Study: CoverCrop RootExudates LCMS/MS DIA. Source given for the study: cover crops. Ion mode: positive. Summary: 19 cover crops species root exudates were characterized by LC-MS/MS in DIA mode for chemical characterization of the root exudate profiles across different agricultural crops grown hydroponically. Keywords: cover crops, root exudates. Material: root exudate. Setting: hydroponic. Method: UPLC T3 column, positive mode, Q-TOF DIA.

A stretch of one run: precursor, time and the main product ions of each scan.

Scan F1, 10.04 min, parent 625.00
459.329 999
619.403 916
227.201 776
433.256 492
160.076 373
371.162 289
620.407 269
460.333 233
317.062 231
503.355 211
477.282 168
415.303 145
575.376 144
278.248 124
429.317 117
428.076 116
434.260 115
133.087 108

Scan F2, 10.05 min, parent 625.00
459.329 999
227.201 940
433.256 655
619.403 648
503.355 475
160.076 452
371.162 313
317.062 287
477.283 253
460.333 217
620.407 204
278.249 154
434.259 153
133.087 144
257.107 141
428.076 140
228.204 138
429.318 129

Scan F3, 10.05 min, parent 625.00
227.201 999
503.355 815
459.329 730
433.256 726
160.076 549
477.282 405
371.162 378
619.402 322
317.062 239
504.358 199
434.260 179
257.107 167
133.088 164
278.248 159
473.345 156
460.332 154
290.248 140
429.318 136

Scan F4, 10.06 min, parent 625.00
503.355 999
227.201 909
433.256 702
160.076 576
477.282 548
459.329 398
371.162 350
504.358 244
547.381 218
133.088 183
434.260 177
257.107 168
278.248 157
473.346 155
201.048 149
317.062 145
290.248 142
279.094 136

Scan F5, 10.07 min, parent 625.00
503.355 999
227.201 738
477.282 666
433.256 561
160.076 518
547.381 425
371.163 343
504.358 233
459.328 224
257.108 177
473.345 169
478.285 165
521.308 153
133.087 152
278.248 148
290.248 135
429.319 135
419.276 131

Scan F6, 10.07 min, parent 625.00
477.282 999
503.355 956
547.381 747
227.201 718
160.076 634
433.256 518
371.162 382
478.286 257
504.358 227
257.107 211
548.384 201
521.309 191
133.087 191
278.248 187
473.345 184
459.329 176
429.318 174
419.277 170

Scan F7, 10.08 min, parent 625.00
477.283 999
547.382 827
160.076 529
503.356 511
227.201 486
371.163 314
433.257 297
478.286 236
591.407 225
548.384 211
521.309 192
257.107 185
527.262 171
429.318 167
133.087 160
278.248 155
473.346 154
419.276 153

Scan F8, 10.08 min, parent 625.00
477.282 999
547.382 754
160.076 456
591.407 359
227.201 330
371.162 268
478.286 252
503.356 231
521.309 225
433.256 205
548.385 190
527.262 175
257.107 161
429.319 161
419.277 157
278.248 153
463.303 142
517.371 142

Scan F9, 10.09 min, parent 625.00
477.282 999
547.381 584
591.407 492
160.076 430
521.308 311
371.162 258
478.286 252
227.201 242
527.262 184
419.277 157
548.384 157
429.317 152
257.107 151
592.410 149
463.302 145
433.256 145
517.370 138
278.248 137

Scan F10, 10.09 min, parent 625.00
477.282 999
591.407 593
160.076 436
521.308 415
547.381 390
478.285 275
371.162 272
527.261 246
592.410 176
227.201 163
419.276 159
429.319 154
463.302 147
443.205 140
257.107 139
375.250 136
278.248 136
561.396 126

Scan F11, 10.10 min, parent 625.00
477.282 999
521.308 624
591.408 615
160.076 496
527.262 361
371.162 309
478.286 257
547.381 245
419.276 197
592.411 179
463.303 173
443.206 172
522.312 170
429.318 166
473.344 157
257.107 153
561.396 153
375.251 148

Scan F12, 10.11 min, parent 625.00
477.283 999
521.309 882
160.076 578
591.408 524
527.262 487
371.161 344
419.277 289
478.287 248
463.303 235
522.312 232
443.206 214
473.345 199
565.335 193
257.108 189
278.248 187
375.250 174
561.396 171
429.318 170

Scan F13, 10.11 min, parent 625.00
521.308 999
477.282 720
160.076 571
527.261 498
419.276 378
371.162 364
591.407 335
522.312 281
565.334 265
463.303 251
473.344 207
375.251 202
443.206 200
257.107 199
478.286 184
280.207 180
561.397 175
429.318 171

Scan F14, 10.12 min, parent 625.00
521.308 999
160.076 527
477.282 481
527.261 436
419.277 409
565.335 342
371.162 330
463.303 272
375.250 268
522.312 266
257.107 177
280.206 175
473.344 173
591.406 163
278.248 160
443.205 157
279.094 153
507.329 153

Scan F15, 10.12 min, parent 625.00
521.308 999
160.076 534
419.277 493
565.335 464
527.261 426
375.251 402
477.282 378
371.162 344
522.313 290
463.303 274
257.108 194
473.345 187
280.206 180
517.370 178
507.329 175
429.318 162
278.249 162
605.422 147

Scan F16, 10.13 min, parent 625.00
521.308 999
375.250 591
565.334 582
160.076 572
419.277 554
527.261 405
371.162 353
477.281 325
463.303 298
522.311 270
507.328 226
473.345 201
517.370 197
257.107 185
566.338 180
280.205 171
278.248 171
429.318 162

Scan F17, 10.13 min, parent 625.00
521.309 999
375.251 892
565.335 788
160.076 704
419.277 671
371.162 445
527.262 422
463.303 388
507.329 278
477.283 277
522.312 261
609.360 235
257.107 232
517.371 224
566.338 222
473.344 219
561.396 208
278.249 207

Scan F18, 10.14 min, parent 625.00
375.250 999
565.334 806
521.308 718
419.277 647
160.076 620
463.303 461
371.162 422
527.262 384
507.328 299
609.360 297
566.337 221
477.283 213
517.370 207
257.107 204
278.248 203
561.395 201
376.253 197
522.313 192

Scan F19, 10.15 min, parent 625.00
375.251 999
565.335 743
160.076 599
419.277 598
463.303 516
521.309 506
371.163 384
609.361 330
527.263 324
507.330 294
566.338 219
376.255 215
561.396 201
517.371 178
257.107 178
551.356 177
278.249 171
201.048 167

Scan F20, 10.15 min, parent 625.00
375.251 999
565.334 683
419.277 673
160.076 616
463.303 592
609.360 393
521.308 378
371.162 355
527.262 327
507.329 290
566.337 226
551.355 220
376.254 214
561.395 194
517.371 177
257.107 163
605.422 161
473.345 160

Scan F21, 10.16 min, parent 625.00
375.251 999
419.277 906
463.303 665
160.076 601
565.335 547
609.361 433
371.162 329
507.329 310
527.263 297
521.309 245
551.356 218
376.255 211
420.281 211
566.338 171
605.422 170
464.308 164
561.397 164
201.047 155

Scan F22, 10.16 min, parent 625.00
419.277 999
375.251 741
463.303 552
160.076 478
609.361 369
565.335 351
507.329 309
420.281 237
371.162 226
527.262 191
551.355 178
521.309 159
376.254 158
605.422 142
561.396 131
464.307 126
595.382 125
517.371 120

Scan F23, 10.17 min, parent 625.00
419.277 999
375.251 471
463.303 417
160.076 329
507.329 272
609.360 251
420.280 237
565.334 187
371.162 149
551.355 135
527.261 104
595.381 98
464.307 95
605.422 90
376.254 89
257.107 88
561.394 88
278.248 82

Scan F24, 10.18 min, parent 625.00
419.277 999
463.303 328
375.251 295
507.329 261
160.076 248
420.280 231
609.360 179
551.354 125
565.335 119
371.161 101
257.107 93
595.381 86
527.262 82
464.306 76
256.100 73
508.332 69
605.422 69
561.396 64

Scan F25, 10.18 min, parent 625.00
419.277 999
463.303 306
507.329 243
420.280 232
160.076 191
375.251 169
551.355 135
609.360 129
257.108 127
256.100 97
565.334 75
464.306 74
527.260 74
595.380 73
371.162 68
508.333 61
605.421 54
561.395 53

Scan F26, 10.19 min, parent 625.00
419.277 999
463.303 335
507.330 243
420.281 236
257.107 183
160.076 158
551.355 141
256.100 135
375.251 112
609.360 98
464.307 81
527.262 81
595.381 79
508.333 61
371.163 56
565.334 53
255.092 47
605.422 46

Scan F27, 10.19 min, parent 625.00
419.277 999
463.303 434
507.329 249
257.107 247
420.280 237
256.100 179
160.076 155
551.355 150
464.307 115
595.382 92
527.261 84
375.251 82
609.360 68
508.333 64
255.092 61
258.112 55
371.161 46
278.248 43

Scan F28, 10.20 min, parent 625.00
419.277 999
463.303 614
257.107 278
507.329 250
420.280 232
256.100 194
551.355 170
464.307 156
160.076 151
595.380 114
527.262 83
508.332 68
255.092 65
258.112 65
375.251 65
552.359 51
477.282 50
609.359 47

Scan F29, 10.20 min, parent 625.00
419.277 999
463.303 854
507.330 286
257.107 278
420.281 231
464.307 228
551.356 204
256.100 185
160.076 156
595.382 136
508.333 70
527.262 68
258.113 65
255.093 59
375.251 55
552.360 55
133.087 52
130.065 52

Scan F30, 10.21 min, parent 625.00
463.303 999
419.277 812
507.329 330
464.307 249
551.356 204
420.281 191
257.107 183
160.076 158
595.382 147
256.100 125
508.333 87
552.359 59
133.087 52
527.262 49
258.113 43
596.386 43
130.065 42
255.093 42

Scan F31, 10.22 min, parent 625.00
463.303 999
419.277 547
507.329 410
464.306 257
551.355 186
160.076 142
595.382 137
420.280 129
508.333 112
257.108 105
256.100 75
552.358 53
133.086 47
596.385 41
465.309 39
201.047 38
279.094 38
527.262 36

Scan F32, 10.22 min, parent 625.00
463.303 999
507.329 532
419.277 364
464.307 252
551.355 203
508.333 145
595.381 142
160.076 131
420.280 87
257.107 64
552.358 58
133.086 49
256.101 48
596.384 42
467.206 40
465.309 39
291.233 37
463.521 32

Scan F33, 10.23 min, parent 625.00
463.303 999
507.329 680
551.356 263
464.306 253
419.277 252
508.333 180
595.381 141
160.076 126
552.359 73
420.280 58
133.087 56
467.206 55
388.394 50
257.107 48
596.386 46
291.234 41
465.309 39
256.101 36

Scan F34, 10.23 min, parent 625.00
463.303 999
507.329 857
551.355 376
464.306 256
508.333 236
419.277 213
595.381 175
160.076 129
552.358 107
388.394 72
467.205 70
133.086 61
596.385 52
291.233 52
420.281 49
257.107 43
509.335 38
465.309 35

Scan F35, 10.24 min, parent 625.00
507.329 999
463.303 883
551.355 511
508.333 277
595.382 233
464.307 222
419.277 172
552.358 153
160.076 136
467.205 85
133.087 74
596.385 72
388.394 69
291.233 56
509.335 45
130.066 44
257.108 43
420.281 40

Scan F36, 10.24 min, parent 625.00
507.329 999
463.303 659
551.355 626
595.382 308
508.333 281
552.359 185
464.307 164
419.277 138
160.076 124
596.385 95
467.205 88
133.087 72
291.233 62
130.065 60
388.394 46
509.336 46
567.329 41
257.107 40

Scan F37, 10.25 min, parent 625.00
507.329 999
551.355 722
463.303 477
595.381 413
508.332 276
552.359 212
596.385 133
160.076 122
464.306 119
419.276 103
467.205 92
133.086 82
130.065 82
291.233 72
385.166 48
384.158 45
567.328 45
509.335 45

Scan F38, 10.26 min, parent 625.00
507.329 999
551.355 859
595.382 566
463.303 367
508.333 275
552.359 261
596.385 179
160.076 129
467.205 101
133.087 101
419.276 92
130.065 89
464.306 89
291.233 87
385.166 61
567.328 53
384.159 53
386.173 50

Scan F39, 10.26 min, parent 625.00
551.355 999
507.329 976
595.381 750
463.303 315
552.358 307
508.333 260
596.385 236
160.076 135
133.086 121
291.233 108
467.205 108
130.065 95
419.276 85
464.306 80
611.355 68
567.329 64
385.166 61
177.113 57

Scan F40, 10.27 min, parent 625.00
551.355 999
595.382 842
507.329 759
552.359 297
463.303 265
596.385 263
508.332 205
133.086 139
160.076 131
291.233 116
467.205 101
611.355 78
419.276 72
130.065 71
464.307 70
567.329 60
177.112 59
553.361 58

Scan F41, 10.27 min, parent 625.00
551.356 999
595.382 980
507.329 621
596.385 321
552.359 288
463.302 248
508.333 161
133.087 160
291.232 138
160.076 134
467.205 102
611.355 95
177.112 73
573.400 67
597.388 66
89.060 62
419.277 62
464.307 60

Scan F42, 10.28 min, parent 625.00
595.381 999
551.355 859
507.328 481
596.385 318
552.358 249
463.302 219
133.087 172
291.233 149
160.076 145
508.332 129
611.355 97
467.204 86
177.112 83
89.060 70
597.387 70
573.398 66
371.162 65
617.424 59

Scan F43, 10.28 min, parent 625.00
595.381 999
551.355 722
507.328 414
596.385 310
552.358 207
463.300 205
133.086 191
291.232 157
160.076 156
508.332 106
611.355 95
177.113 93
371.161 79
89.060 74
467.205 71
617.425 67
573.399 66
597.388 65

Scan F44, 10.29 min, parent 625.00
595.381 999
551.355 632
507.328 444
596.385 306
133.086 236
463.299 217
160.076 193
552.358 191
291.233 184
177.112 113
371.162 111
508.332 108
611.355 96
419.274 87
89.060 82
617.425 74
573.400 68
467.206 67

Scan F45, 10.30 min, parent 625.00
595.382 999
551.355 673
507.328 494
596.386 310
133.086 281
463.298 267
160.076 261
291.233 213
552.358 201
371.163 152
419.274 139
177.112 137
508.332 119
89.060 107
340.395 96
617.426 94
611.356 93
257.108 81

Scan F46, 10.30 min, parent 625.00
595.381 999
551.354 759
507.326 570
160.076 355
463.294 346
133.086 335
340.394 332
596.384 314
291.232 276
419.274 244
371.163 225
552.357 207
177.112 177
89.060 144
508.331 137
257.107 120
485.289 115
441.265 111

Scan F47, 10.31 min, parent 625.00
595.380 999
551.353 838
340.394 753
507.324 670
160.076 442
463.291 422
133.086 411
419.274 337
596.384 313
291.233 302
371.162 260
552.357 232
177.113 195
485.290 175
257.107 169
341.397 165
89.060 161
441.264 158

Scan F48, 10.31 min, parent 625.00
340.395 999
595.380 832
551.352 737
507.322 595
160.076 451
463.292 412
419.274 372
133.087 340
371.163 265
596.384 260
291.233 249
341.398 221
485.290 203
552.357 195
257.108 181
177.113 177
441.264 150
529.316 145

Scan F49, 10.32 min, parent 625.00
340.394 999
595.379 699
551.350 604
507.320 502
160.076 453
463.294 418
419.275 329
133.086 294
371.163 225
341.398 219
257.107 215
596.383 201
291.232 196
485.290 180
256.101 179
529.317 151
341.267 150
552.357 144

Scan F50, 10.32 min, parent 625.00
340.395 999
595.378 665
551.350 600
463.296 565
160.076 525
507.320 478
419.275 306
257.108 293
341.267 282
133.087 262
256.102 244
341.398 239
371.163 219
596.383 201
485.290 194
291.233 191
529.316 166
552.356 145

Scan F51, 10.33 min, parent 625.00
340.395 999
463.299 731
595.377 684
160.076 654
551.349 609
507.320 548
341.267 473
257.108 417
256.102 345
419.275 293
133.087 272
371.162 258
487.232 221
341.398 216
485.291 199
596.382 193
529.316 186
291.233 174

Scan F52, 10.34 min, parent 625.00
340.394 999
463.300 951
160.076 861
595.376 732
341.267 726
507.322 691
551.348 625
257.107 559
256.101 432
419.275 308
133.087 304
371.162 289
487.231 282
279.094 224
201.047 220
282.221 214
385.293 212
464.306 200

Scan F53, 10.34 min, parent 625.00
463.301 999
160.076 961
340.394 860
507.325 854
341.266 761
595.375 674
257.107 628
551.349 614
256.101 458
487.232 389
279.094 285
385.292 281
371.161 279
133.086 272
201.046 266
282.222 239
419.274 238
464.305 225

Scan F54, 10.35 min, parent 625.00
507.327 999
160.076 954
463.300 925
341.266 730
551.350 672
340.394 651
257.108 603
595.374 567
487.231 453
256.101 446
385.292 430
133.087 276
201.046 264
282.223 258
279.094 252
371.162 251
479.263 237
508.333 237

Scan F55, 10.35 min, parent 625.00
507.328 999
160.076 821
463.302 707
551.353 652
341.267 596
595.373 515
385.292 491
257.107 487
487.232 414
340.394 413
256.101 346
479.263 297
508.332 241
282.222 234
438.288 228
133.087 224
201.047 224
279.094 222

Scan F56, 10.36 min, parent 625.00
507.328 999
160.076 821
551.352 761
385.292 671
341.267 599
463.302 585
595.376 543
257.108 410
487.232 396
479.264 390
399.275 351
256.101 327
340.394 325
438.288 249
508.332 238
282.221 236
201.047 231
279.094 229

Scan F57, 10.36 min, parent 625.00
507.328 999
551.353 978
160.076 903
385.292 891
595.376 703
341.266 628
463.301 517
487.231 434
479.262 412
257.107 394
399.272 333
340.394 301
461.143 298
438.287 294
256.100 281
552.358 276
282.221 263
508.332 254

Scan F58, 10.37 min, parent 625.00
385.292 999
551.353 957
160.076 829
507.328 810
595.377 739
341.266 586
463.301 386
487.231 344
257.106 333
479.263 328
399.274 328
438.287 297
461.143 269
256.100 245
552.358 245
279.094 242
201.047 238
133.087 236

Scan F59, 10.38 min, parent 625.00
385.293 999
160.076 834
595.379 817
551.354 816
507.328 685
341.266 555
257.108 326
463.302 310
438.287 299
487.231 295
201.047 268
479.262 260
133.087 252
279.093 243
552.359 241
282.222 236
296.238 227
256.100 225

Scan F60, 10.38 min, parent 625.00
385.292 999
160.076 878
595.379 855
551.354 740
507.328 594
341.267 448
429.319 415
438.286 359
463.300 315
257.107 304
133.087 270
279.094 262
282.222 250
201.048 240
296.237 238
596.383 235
256.100 223
499.192 222
